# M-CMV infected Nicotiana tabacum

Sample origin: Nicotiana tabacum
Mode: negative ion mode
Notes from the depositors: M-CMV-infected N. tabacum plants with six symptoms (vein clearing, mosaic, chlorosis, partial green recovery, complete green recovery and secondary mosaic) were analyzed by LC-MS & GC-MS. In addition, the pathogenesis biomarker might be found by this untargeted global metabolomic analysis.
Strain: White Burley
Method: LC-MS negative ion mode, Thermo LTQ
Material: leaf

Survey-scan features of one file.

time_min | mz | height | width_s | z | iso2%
4.71 | 337.3 | 3.1e3 | 2 | 1 | -
4.71 | 239.0 | 2.7e3 | 6 | - | -
4.71 | 453.3 | 1.9e3 | 2 | 1 | -
4.71 | 459.2 | 1.4e3 | 3 | - | -
4.71 | 500.8 | 1.0e3 | 12 | - | -
4.71 | 587.4 | 8.2e2 | 2 | 1 | -
4.71 | 565.3 | 2.9e3 | 2 | 1 | -
4.71 | 351.3 | 1.9e3 | 3 | - | -
4.71 | 375.1 | 1.8e3 | 2 | - | -
4.71 | 343.2 | 1.7e3 | 2 | - | -
4.71 | 339.2 | 1.1e3 | 2 | - | -
4.71 | 590.6 | 8.2e2 | 3 | - | -
4.72 | 440.4 | 1.3e3 | 11 | - | -
4.72 | 645.5 | 1.3e3 | 5 | - | -
4.72 | 499.4 | 1.1e3 | 4 | - | -
4.72 | 434.4 | 9.0e2 | 16 | - | -
4.72 | 597.2 | 8.0e2 | 4 | - | -
4.73 | 737.2 | 1.3e3 | 7 | - | -
4.73 | 591.3 | 1.2e3 | 3 | 1 | -
4.73 | 524.4 | 1.2e3 | 3 | - | -
4.73 | 697.4 | 8.2e2 | 7 | - | -
4.73 | 751.9 | 8.1e2 | 5 | - | -
4.74 | 714.5 | 3.9e3 | 4 | - | -
4.74 | 417.2 | 2.4e3 | 4 | 1 | -
4.74 | 313.3 | 2.1e3 | 2 | - | -
4.74 | 356.3 | 1.8e3 | 5 | - | -
4.74 | 262.2 | 8.3e2 | 4 | - | -
4.74 | 712.2 | 7.4e2 | 5 | 1 | -
4.75 | 127.0 | 4.6e3 | 69 | - | -
4.75 | 81.0 | 3.5e3 | 44 | - | -
4.75 | 567.3 | 2.8e3 | 2 | - | -
4.75 | 441.2 | 9.2e2 | 4 | - | -
4.75 | 646.5 | 8.2e2 | 3 | - | -
4.75 | 476.3 | 8.1e2 | 3 | - | -
4.75 | 447.2 | 7.9e2 | 3 | - | -
4.75 | 911.2 | 7.7e2 | 4 | - | -
4.75 | 270.3 | 3.3e3 | 2 | - | -
4.75 | 314.7 | 1.5e3 | 6 | - | -
4.75 | 671.4 | 9.7e2 | 4 | - | -
4.75 | 480.3 | 8.8e2 | 7 | - | -
